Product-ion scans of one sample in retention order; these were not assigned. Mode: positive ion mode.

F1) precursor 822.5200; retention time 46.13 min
strong (>30%): 734.578 779.629 804.693
medium (5-30%): 183.998 681.657 704.555 761.625 763.655 786.710 805.647

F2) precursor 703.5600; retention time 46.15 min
strong (>30%): 184.038
medium (5-30%): 184.994 185.998 684.709 685.701

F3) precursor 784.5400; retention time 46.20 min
strong (>30%): 642.654 643.624
medium (5-30%): 184.011 560.509 561.530 599.599 641.647 724.566 766.656
weak (<5%): 765.680

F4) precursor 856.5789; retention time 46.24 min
strong (>30%): 184.089 599.641 671.679 769.720 797.698 838.671
medium (5-30%): 258.143 610.494 755.612 824.582

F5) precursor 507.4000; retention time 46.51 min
strong (>30%): 489.560
medium (5-30%): 184.073 225.013 243.043 269.339 420.037 448.522 451.304 462.561 490.509

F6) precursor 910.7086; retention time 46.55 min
strong (>30%): 283.021 650.644 725.795
medium (5-30%): 343.081 604.106 628.774 651.683 867.813 892.839 893.720

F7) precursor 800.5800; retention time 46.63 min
strong (>30%): 184.027 782.702
medium (5-30%): 341.395 496.424 617.630 659.655 741.591 764.594 766.701 781.651

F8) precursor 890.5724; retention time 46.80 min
strong (>30%): 830.560 831.777 856.607 872.758
medium (5-30%): 599.712 692.624 695.849 705.657 707.653 858.909

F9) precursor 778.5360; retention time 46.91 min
strong (>30%): 361.306 418.332 760.667
medium (5-30%): 184.001 390.361 492.378 538.378 583.609
weak (<5%): 637.615 759.699

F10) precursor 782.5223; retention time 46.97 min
strong (>30%): 641.633 764.651
medium (5-30%): 184.005 264.092 519.499 559.538
weak (<5%): 341.346 542.450 623.629

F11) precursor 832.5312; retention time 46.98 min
strong (>30%): 184.073 341.305 439.342
medium (5-30%): 207.998 304.167 649.517
weak (<5%): 95.085 125.000 173.081 395.315

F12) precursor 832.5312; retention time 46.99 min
strong (>30%): 439.381
medium (5-30%): 304.175 341.323 477.431 485.482 562.419 580.391 626.405 773.625 814.779

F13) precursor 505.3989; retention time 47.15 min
strong (>30%): 487.483 488.827
medium (5-30%): 199.168 367.392 389.328 407.235 445.464 459.496 473.773 496.775

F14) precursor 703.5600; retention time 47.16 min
strong (>30%): 184.001
medium (5-30%): 184.978 185.967 685.662
weak (<5%): 684.733

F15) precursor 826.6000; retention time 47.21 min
strong (>30%): 808.681
medium (5-30%): 183.990 767.703
weak (<5%): 217.995 558.433 641.635 643.671 685.705 790.727

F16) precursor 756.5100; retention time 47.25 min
strong (>30%): 183.989 615.624 738.698
medium (5-30%): 184.945 185.945 364.292 418.273 597.556 695.613 697.607

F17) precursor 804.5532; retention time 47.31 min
strong (>30%): 184.042 444.381 786.763
medium (5-30%): 361.360 387.366 418.362 538.387 609.671 745.625 786.023

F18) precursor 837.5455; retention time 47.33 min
strong (>30%): 184.073 654.514
medium (5-30%): 185.078 365.307 366.312 652.536 653.505 778.500
weak (<5%): 95.085 332.222

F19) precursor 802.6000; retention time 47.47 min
strong (>30%): 184.004 784.697
medium (5-30%): 534.374 743.682 766.784 768.716
weak (<5%): 185.017 516.392 617.627 661.676

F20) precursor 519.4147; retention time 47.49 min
strong (>30%): 501.600
medium (5-30%): 133.075 161.069 278.126 279.196 341.365 369.385
weak (<5%): 280.320 477.579 502.470

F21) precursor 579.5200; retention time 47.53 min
strong (>30%): 239.207 240.185 265.206 266.228
medium (5-30%): 247.228 248.260 267.212 321.288 322.277 504.578

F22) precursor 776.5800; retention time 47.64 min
strong (>30%): 184.045 758.748
medium (5-30%): 496.546 508.373 522.534 593.677 635.723 717.641 744.768
weak (<5%): 504.496

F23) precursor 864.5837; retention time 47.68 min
strong (>30%): 568.558 679.839 806.696
medium (5-30%): 258.165 607.833 763.742 804.521 805.688 832.854 846.865

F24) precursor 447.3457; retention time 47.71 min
strong (>30%): 141.098 289.134
medium (5-30%): 85.072 99.061 148.996 307.205
weak (<5%): 287.740

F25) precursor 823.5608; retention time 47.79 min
strong (>30%): 638.675 805.673
medium (5-30%): 184.069 485.385 628.812 637.599 682.737 763.645 764.670 780.782

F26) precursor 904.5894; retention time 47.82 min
strong (>30%): 846.642
medium (5-30%): 583.750 606.489 648.296 764.031 844.565 872.795 886.751 887.946
weak (<5%): 867.732

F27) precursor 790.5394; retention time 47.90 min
strong (>30%): 520.428
medium (5-30%): 184.009 399.325 649.625 758.703 772.698
weak (<5%): 392.368 502.430 605.686 609.624

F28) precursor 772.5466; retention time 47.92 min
strong (>30%): 183.959 577.639
medium (5-30%): 392.411 496.464 502.446 631.680 713.528 729.571 754.670
weak (<5%): 504.352

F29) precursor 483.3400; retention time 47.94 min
strong (>30%): 465.459
medium (5-30%): 217.153 231.257 273.286 329.240 343.242 355.392 359.402 427.400 447.430

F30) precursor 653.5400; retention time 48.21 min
strong (>30%): 265.270 339.306 341.350 342.349 343.364 371.362 529.561
medium (5-30%): 145.122 171.108 201.068

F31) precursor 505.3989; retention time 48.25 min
strong (>30%): 364.388 487.420 488.524
medium (5-30%): 277.295 445.492 447.441 461.420 463.552 469.557 496.855

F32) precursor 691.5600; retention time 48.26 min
strong (>30%): 184.073
medium (5-30%): 185.077 186.077
weak (<5%): 125.000

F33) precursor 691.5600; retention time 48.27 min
strong (>30%): 184.020
medium (5-30%): 184.977 186.004 673.660
weak (<5%): 672.658

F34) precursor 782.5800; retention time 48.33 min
strong (>30%): 184.022 583.641 641.661 764.760
medium (5-30%): 185.002 304.220 479.491 681.659
weak (<5%): 186.052 542.513

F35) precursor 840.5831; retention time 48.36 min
strong (>30%): 258.017 544.418 570.447 583.594 808.738
medium (5-30%): 184.050 480.422 739.731 822.682
weak (<5%): 542.406

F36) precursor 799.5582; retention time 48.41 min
strong (>30%): 184.002 614.631 781.707
medium (5-30%): 185.050 604.796 613.628 658.739 701.498 740.684 741.531

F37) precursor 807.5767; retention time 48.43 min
strong (>30%): 184.021 667.666
medium (5-30%): 185.008 540.492 790.705
weak (<5%): 508.521 577.709 623.656 749.698 789.858

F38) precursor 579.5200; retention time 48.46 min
strong (>30%): 239.231 240.234 265.265 266.247 322.323 504.605
medium (5-30%): 135.044 247.267 248.249 321.294

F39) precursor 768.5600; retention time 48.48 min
strong (>30%): 183.991 627.646
medium (5-30%): 361.322 626.844 750.759
weak (<5%): 184.969 341.334 343.376 408.439 500.535

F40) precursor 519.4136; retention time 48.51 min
strong (>30%): 429.463 501.508
medium (5-30%): 221.120 459.304 463.267 502.491
weak (<5%): 292.119 461.383 483.496 511.064

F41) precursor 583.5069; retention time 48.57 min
strong (>30%): 279.267 565.604
medium (5-30%): 201.182 203.115 267.192 269.208 277.316 285.218 491.524 509.562

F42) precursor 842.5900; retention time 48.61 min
strong (>30%): 544.520 545.528 546.504 571.473 572.492 810.638 824.649
medium (5-30%): 184.080 258.011 585.680

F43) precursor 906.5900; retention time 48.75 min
strong (>30%): 848.659 888.802
medium (5-30%): 583.590 627.674 628.995 768.881 825.528 847.339 874.790 889.815

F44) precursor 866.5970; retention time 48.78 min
strong (>30%): 258.046 609.640
medium (5-30%): 350.428 570.513 667.682 683.606 765.763 808.637 834.741 848.490

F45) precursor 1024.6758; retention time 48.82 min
strong (>30%): 520.563 1006.778
medium (5-30%): 264.216 467.465 538.651 682.669 700.767 844.795 862.692
weak (<5%): 1007.873

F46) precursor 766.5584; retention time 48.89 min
strong (>30%): 375.263 625.582 748.663
medium (5-30%): 184.059 341.371 392.300 474.509 498.317 543.485 666.631

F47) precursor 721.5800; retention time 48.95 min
strong (>30%): 184.062
medium (5-30%): 185.054 702.723 703.735
weak (<5%): 186.031

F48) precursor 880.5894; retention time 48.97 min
strong (>30%): 184.073
medium (5-30%): 185.077 186.078 341.304 627.534
weak (<5%): 125.000

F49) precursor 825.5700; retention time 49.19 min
strong (>30%): 628.696 629.729 630.695
medium (5-30%): 184.098 640.660 653.753 807.808
weak (<5%): 344.363 627.759 642.636

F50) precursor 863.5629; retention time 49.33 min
strong (>30%): 184.073
medium (5-30%): 125.001 185.078 673.583 678.554
weak (<5%): 266.865 420.339 443.381 447.328 626.036

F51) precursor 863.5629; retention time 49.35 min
strong (>30%): 603.676 678.725
medium (5-30%): 579.370 583.504 652.802 731.742 732.746 803.799 804.734 845.698

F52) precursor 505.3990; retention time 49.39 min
strong (>30%): 487.473 488.653
medium (5-30%): 124.993 197.134 266.826 277.194 445.528 447.440 460.444 497.039

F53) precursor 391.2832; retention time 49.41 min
strong (>30%): 148.964 279.150
medium (5-30%): 71.075 113.104 167.021 261.171
weak (<5%): 373.384

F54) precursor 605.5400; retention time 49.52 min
strong (>30%): 263.237 264.250 265.237 267.293 268.296 319.272 320.304 347.356 348.382 530.520

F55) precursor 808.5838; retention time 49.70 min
strong (>30%): 183.975
medium (5-30%): 184.994 623.573 667.631 790.674
weak (<5%): 262.079

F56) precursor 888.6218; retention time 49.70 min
strong (>30%): 184.073
medium (5-30%): 185.077 283.022 287.236 341.304 342.307 343.267 628.542 703.569 705.384

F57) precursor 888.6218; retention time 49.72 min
strong (>30%): 628.649 703.632 757.659 830.718
medium (5-30%): 341.382 627.737 705.551 756.686 870.672
weak (<5%): 343.262

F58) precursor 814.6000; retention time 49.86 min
strong (>30%): 629.651 673.618 756.674
medium (5-30%): 544.441 627.670 628.686 672.703 716.619
weak (<5%): 603.712 782.636

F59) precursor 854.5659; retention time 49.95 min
strong (>30%): 183.974 794.597 795.619
medium (5-30%): 670.608 671.611 836.781
weak (<5%): 629.654 669.652 756.681 793.667

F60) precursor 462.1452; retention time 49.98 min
strong (>30%): 341.017 342.018 360.029 430.089
medium (5-30%): 149.045 150.043 359.028
weak (<5%): 167.056 225.041 444.385

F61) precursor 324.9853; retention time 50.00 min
strong (>30%): 111.136 151.153 154.027 181.187 239.275 263.191 267.335 268.184 271.257 290.229

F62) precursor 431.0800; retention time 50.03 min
strong (>30%): 149.045 151.042 326.984 342.018 343.016 360.029 361.026
medium (5-30%): 167.056 341.017 359.029

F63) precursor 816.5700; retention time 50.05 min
strong (>30%): 546.463
medium (5-30%): 184.037 520.485 629.724 631.709 784.782 798.836
weak (<5%): 545.563 630.753 675.696

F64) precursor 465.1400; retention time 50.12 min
strong (>30%): 343.014 344.015 361.026 362.026 432.086
medium (5-30%): 149.045 184.073 341.010 342.017 360.028

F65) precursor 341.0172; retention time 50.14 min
strong (>30%): 325.020
medium (5-30%): 81.004 95.020 97.077 109.082 123.078 267.250 285.251
weak (<5%): 111.085 137.072

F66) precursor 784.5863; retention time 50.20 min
strong (>30%): 184.012 643.650
medium (5-30%): 184.960 344.188 345.214 625.635 642.662 723.598 766.682
weak (<5%): 341.356

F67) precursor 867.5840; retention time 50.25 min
strong (>30%): 685.544 849.695
medium (5-30%): 183.995 545.437 596.657 597.539 680.861 682.706 831.733 835.763

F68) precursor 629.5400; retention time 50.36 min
strong (>30%): 341.393 342.378 345.367
medium (5-30%): 203.162 267.271 269.246 271.276 289.311 343.367 555.696

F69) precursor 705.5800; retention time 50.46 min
strong (>30%): 184.073
medium (5-30%): 185.077 186.077
weak (<5%): 125.000

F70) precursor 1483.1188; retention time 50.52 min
strong (>30%): 703.688 780.682 963.697
medium (5-30%): 794.690
weak (<5%): 717.711

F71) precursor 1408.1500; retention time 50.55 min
strong (>30%): 703.835 704.761 886.847 887.819
medium (5-30%): 705.732 888.784
weak (<5%): 685.799 686.801 717.826 718.809

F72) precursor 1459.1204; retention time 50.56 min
strong (>30%): 703.692 756.658 939.719
medium (5-30%): 770.683
weak (<5%): 685.773 717.679 940.493

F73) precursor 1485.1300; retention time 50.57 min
strong (>30%): 703.700 704.689 780.672 781.721 782.711 963.738 964.759 965.727
medium (5-30%): 705.690 796.704

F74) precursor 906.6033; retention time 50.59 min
strong (>30%): 429.132 626.483 651.652 846.503 847.635 848.654 871.104 874.746 888.896 889.730

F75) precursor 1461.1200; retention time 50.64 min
strong (>30%): 703.739 704.744 756.693 757.700 758.688 939.702 940.746 941.753
medium (5-30%): 705.685 771.725

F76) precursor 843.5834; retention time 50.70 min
strong (>30%): 184.138 546.552 547.495 573.461 629.299 658.854 811.676 825.793
medium (5-30%): 583.639 656.842

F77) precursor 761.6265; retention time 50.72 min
strong (>30%): 184.063 620.772
medium (5-30%): 185.091 502.458 576.671 621.773 622.592 702.651 743.724 744.797

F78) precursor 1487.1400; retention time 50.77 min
strong (>30%): 703.685 704.704 782.681 783.717 784.704 965.766 966.764 967.735
medium (5-30%): 705.694 797.705

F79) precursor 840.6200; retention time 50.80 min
strong (>30%): 655.740
medium (5-30%): 184.042 653.745 654.757
weak (<5%): 782.734

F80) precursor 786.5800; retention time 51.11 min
strong (>30%): 184.073 185.077 186.078
medium (5-30%): 187.081 195.003
weak (<5%): 125.000 592.539 645.485

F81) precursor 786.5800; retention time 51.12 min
strong (>30%): 184.038 184.991
medium (5-30%): 185.983 194.932 591.660 613.617 645.637 743.544
weak (<5%): 186.978 614.617

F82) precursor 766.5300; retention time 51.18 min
strong (>30%): 184.073 625.511
medium (5-30%): 337.274 338.277 339.280 341.304 375.253 583.472 624.506 766.535

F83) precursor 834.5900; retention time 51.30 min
strong (>30%): 183.995 649.637
medium (5-30%): 184.994 186.002 207.938 627.737 747.626
weak (<5%): 222.023 736.763 816.727

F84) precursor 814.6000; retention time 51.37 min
strong (>30%): 629.708
medium (5-30%): 184.051 544.491 628.770 673.674 782.723
weak (<5%): 627.807 716.760 756.726

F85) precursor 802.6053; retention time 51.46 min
strong (>30%): 184.001 743.569 744.686
medium (5-30%): 603.667 617.652 619.595 647.632 661.716 784.715
weak (<5%): 524.564

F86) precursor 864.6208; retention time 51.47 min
strong (>30%): 679.686 806.708
medium (5-30%): 184.044 502.428 584.445 653.692 804.713 805.691 846.826
weak (<5%): 681.636

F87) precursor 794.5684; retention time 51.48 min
strong (>30%): 184.040
medium (5-30%): 502.461 523.505 524.452 653.709 735.587 762.690
weak (<5%): 522.492 751.650 776.736

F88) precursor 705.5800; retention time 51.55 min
strong (>30%): 184.073
medium (5-30%): 185.077 186.078
weak (<5%): 125.000

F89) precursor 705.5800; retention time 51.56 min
strong (>30%): 184.042
medium (5-30%): 185.038 186.026 687.648

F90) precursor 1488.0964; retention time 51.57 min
strong (>30%): 706.700 707.667 782.719 783.706
medium (5-30%): 720.691 744.689 745.704 796.774 797.775 1430.088

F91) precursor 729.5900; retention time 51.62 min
strong (>30%): 184.000 670.557
medium (5-30%): 546.536 669.549 711.688

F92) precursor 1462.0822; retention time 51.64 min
strong (>30%): 706.666 707.648 756.693 757.659
medium (5-30%): 720.709 721.681 770.689 771.695 940.729 1404.255

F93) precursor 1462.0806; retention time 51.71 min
strong (>30%): 706.649 756.662
medium (5-30%): 720.663 770.674 939.717
weak (<5%): 707.295 889.648 1403.127

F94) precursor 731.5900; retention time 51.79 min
strong (>30%): 183.997
medium (5-30%): 184.997 186.003 671.614 672.630 713.708
weak (<5%): 712.765

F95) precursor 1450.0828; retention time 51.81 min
strong (>30%): 706.698 744.718
medium (5-30%): 720.678 758.714 927.739
weak (<5%): 745.710 889.726 929.763 1391.183

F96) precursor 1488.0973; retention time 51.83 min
strong (>30%): 706.677 782.740
medium (5-30%): 720.723 796.751 1429.175
weak (<5%): 744.693 781.843 889.701 965.801

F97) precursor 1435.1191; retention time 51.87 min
strong (>30%): 706.640 729.703 889.683
medium (5-30%): 720.646 728.766
weak (<5%): 711.705 730.684 743.697 912.785

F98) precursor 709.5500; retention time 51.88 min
strong (>30%): 184.039 185.016
medium (5-30%): 186.024

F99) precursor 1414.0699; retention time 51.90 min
strong (>30%): 706.786 707.708
medium (5-30%): 708.675 720.738 721.722 890.797
weak (<5%): 722.708 889.817 1354.184

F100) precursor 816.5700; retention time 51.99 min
strong (>30%): 183.981 631.655
medium (5-30%): 184.977 520.390 629.676 630.674 718.523 757.517
weak (<5%): 633.648 675.653

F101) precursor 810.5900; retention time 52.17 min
strong (>30%): 184.073
medium (5-30%): 185.077 186.077
weak (<5%): 125.000 187.081

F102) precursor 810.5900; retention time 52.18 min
strong (>30%): 184.028
medium (5-30%): 185.022 186.030

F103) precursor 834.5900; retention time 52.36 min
strong (>30%): 184.073
medium (5-30%): 125.000 185.077 186.078
weak (<5%): 98.984

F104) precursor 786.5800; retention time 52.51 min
strong (>30%): 184.073 185.077 186.078
medium (5-30%): 125.000 187.081

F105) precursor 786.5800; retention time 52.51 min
strong (>30%): 184.010 185.003 185.968
medium (5-30%): 187.003 727.581

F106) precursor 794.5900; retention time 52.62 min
strong (>30%): 184.014 526.410 762.610
medium (5-30%): 185.022 186.055 478.427 479.526 527.420
weak (<5%): 528.524 751.654

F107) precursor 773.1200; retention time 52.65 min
strong (>30%): 388.275
medium (5-30%): 198.099 385.314 754.617
weak (<5%): 184.004 290.319 389.325

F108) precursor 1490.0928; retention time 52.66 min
strong (>30%): 732.701 758.694
medium (5-30%): 746.753 772.732 915.737 941.722 1431.240
weak (<5%): 707.709 782.732 783.733

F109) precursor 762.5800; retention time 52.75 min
strong (>30%): 184.073 185.077 186.078
medium (5-30%): 187.081
weak (<5%): 125.000

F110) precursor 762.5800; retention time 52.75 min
strong (>30%): 184.063 185.042 186.067
medium (5-30%): 187.060
weak (<5%): 188.140

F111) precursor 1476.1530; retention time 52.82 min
strong (>30%): 717.668 718.761 758.664 759.677 941.761 942.733
medium (5-30%): 772.651 773.676
weak (<5%): 731.802 732.783

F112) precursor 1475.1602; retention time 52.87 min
strong (>30%): 717.684 758.663 941.711
medium (5-30%): 772.657
weak (<5%): 699.707 731.659 759.447

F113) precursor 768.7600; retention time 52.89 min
strong (>30%): 627.708
medium (5-30%): 184.072 625.721 626.741
weak (<5%): 185.047 624.710

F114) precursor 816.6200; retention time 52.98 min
strong (>30%): 631.636 675.612
medium (5-30%): 183.985 629.694 630.746 718.565 758.753
weak (<5%): 546.516 552.597 605.768

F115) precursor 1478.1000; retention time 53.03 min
strong (>30%): 720.704 758.727
medium (5-30%): 734.743 772.753 903.756 941.814 1419.242
weak (<5%): 759.728 942.885 943.927

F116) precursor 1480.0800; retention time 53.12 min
strong (>30%): 720.714 721.696 722.709 758.716 759.710 760.731
medium (5-30%): 735.730 736.729 773.744 1421.242

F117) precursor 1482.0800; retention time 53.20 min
strong (>30%): 720.650 721.678 722.660 723.658 758.723 759.675 760.678 761.694 762.719
medium (5-30%): 724.800

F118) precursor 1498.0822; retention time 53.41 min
strong (>30%): 690.740 740.729 808.764
medium (5-30%): 704.745 758.754 822.958 991.942 1439.366
weak (<5%): 754.813 772.858

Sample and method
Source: Papio anubis
Mass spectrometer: LTQ Orbitrap Velos (Thermo Scientific)
Preparation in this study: Lipid extraction from fetal left ventricle tissue; nanoACQUITY UPLC HSS T3 reverse-phase column, positive ESI, LTQ Orbitrap Velos, m/z 200-2000.
Material: fetal cardiac tissue
Project: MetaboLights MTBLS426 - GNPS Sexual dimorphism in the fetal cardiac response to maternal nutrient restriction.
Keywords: Papio anubis
Accession: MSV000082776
